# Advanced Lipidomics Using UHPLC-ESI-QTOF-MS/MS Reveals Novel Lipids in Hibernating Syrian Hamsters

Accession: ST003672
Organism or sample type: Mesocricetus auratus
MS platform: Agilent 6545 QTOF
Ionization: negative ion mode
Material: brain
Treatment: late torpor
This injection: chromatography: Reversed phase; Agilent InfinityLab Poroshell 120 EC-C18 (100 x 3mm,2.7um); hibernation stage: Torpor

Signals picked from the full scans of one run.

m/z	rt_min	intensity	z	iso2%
583.371	11.14	9.5e2	-	-
854.578	11.16	1.0e3	-	-
173.081	11.16	6.6e2	-	-
470.277	11.17	4.6e3	-	-
994.641	11.17	4.3e3	1	21
1016.622	11.17	2.9e3	1	-
935.623	11.17	1.3e3	-	-
1076.642	11.17	8.9e2	1	-
1099.629	11.17	8.5e2	-	-
422.300	11.17	7.6e2	-	-
483.303	11.17	6.7e2	-	-
852.617	11.18	4.1e3	1	22
768.553	11.18	3.3e3	-	-
443.259	11.18	1.7e3	1	-
1140.613	11.18	1.1e3	1	-
185.081	11.18	1.1e3	-	-
855.632	11.18	3.6e3	-	-
903.568	11.18	2.8e3	-	-
850.543	11.18	2.2e3	1	83
815.619	11.18	8.9e2	-	-
522.276	11.18	8.8e2	-	-
407.187	11.18	7.7e2	-	-
1058.612	11.18	7.0e2	-	-
812.569	11.18	6.6e2	-	-
816.617	11.19	3.6e3	1	19
934.619	11.19	2.4e3	-	-
582.369	11.19	1.8e3	-	-
482.298	11.19	1.6e3	-	-
1098.625	11.19	1.2e3	-	-
1038.564	11.19	1.0e3	1	44
1076.835	11.19	1.0e3	-	-
647.572	11.19	9.1e2	-	-
1082.789	11.19	8.5e2	1	-
855.586	11.19	8.1e2	-	-
900.563	11.19	7.1e2	1	-
874.556	11.20	4.6e3	1	-
898.676	11.20	3.4e3	1	-
870.645	11.20	3.2e3	1	19
956.560	11.20	2.2e3	1	25
769.557	11.20	1.6e3	-	-
1062.820	11.20	1.1e3	1	-
1096.805	11.20	1.0e3	1	-
869.648	11.20	8.3e2	-	-
955.970	11.20	7.0e2	-	-
126.057	11.21	2.1e3	-	-
1048.804	11.21	1.3e3	1	-
306.217	11.21	9.3e2	-	-
421.202	11.21	7.3e2	-	-
902.565	11.22	4.2e3	-	-
904.571	11.22	9.6e2	-	-
1054.885	11.22	8.6e2	-	-
442.264	11.22	8.2e2	-	-
888.634	11.22	8.2e2	-	-
139.022	11.22	7.8e2	-	-
457.275	11.22	7.2e2	-	-
1110.820	11.22	6.9e2	-	-
1077.840	11.22	6.6e2	-	-
1136.556	11.23	9.4e2	-	-
795.564	11.23	7.7e2	-	-
812.290	11.23	6.8e2	-	-
956.612	11.23	4.5e3	1	29
924.692	11.23	2.4e3	1	-
876.558	11.23	1.7e3	1	75
1021.659	11.23	1.3e3	1	-
1074.820	11.23	9.8e2	1	-
790.310	11.23	7.2e2	-	-
509.456	11.23	6.9e2	-	-
928.583	11.24	2.8e3	1	-
842.632	11.24	2.6e3	-	-
896.659	11.24	2.6e3	1	-
881.647	11.24	2.5e3	-	-
1498.163	11.24	1.7e3	1	51
132.922	11.24	1.1e3	-	-
974.555	11.24	8.6e2	-	-
1088.836	11.24	8.4e2	1	-
1102.851	11.24	8.2e2	-	-
880.592	11.24	7.8e2	-	-
841.629	11.24	7.4e2	-	-
1122.820	11.24	7.4e2	-	-
838.578	11.24	7.3e2	-	-
691.552	11.24	6.7e2	-	-
785.505	11.24	6.6e2	-	-
866.506	11.24	6.5e2	-	-
1524.177	11.25	1.9e3	1	49
960.635	11.25	1.7e3	1	-
779.579	11.25	1.2e3	-	-
710.564	11.25	8.1e2	-	-
701.490	11.25	7.9e2	-	-
822.627	11.25	7.7e2	-	-
824.522	11.25	6.8e2	-	-
495.441	11.25	6.7e2	-	-
689.557	11.25	6.6e2	-	-
1042.638	11.26	1.6e3	1	-
811.525	11.26	1.6e3	1	-
917.548	11.26	9.3e2	-	-
1522.163	11.26	8.7e2	1	-
294.179	11.26	7.7e2	-	-
1020.656	11.27	2.2e3	-	-
1548.178	11.27	1.5e3	1	-
566.283	11.27	1.4e3	-	-
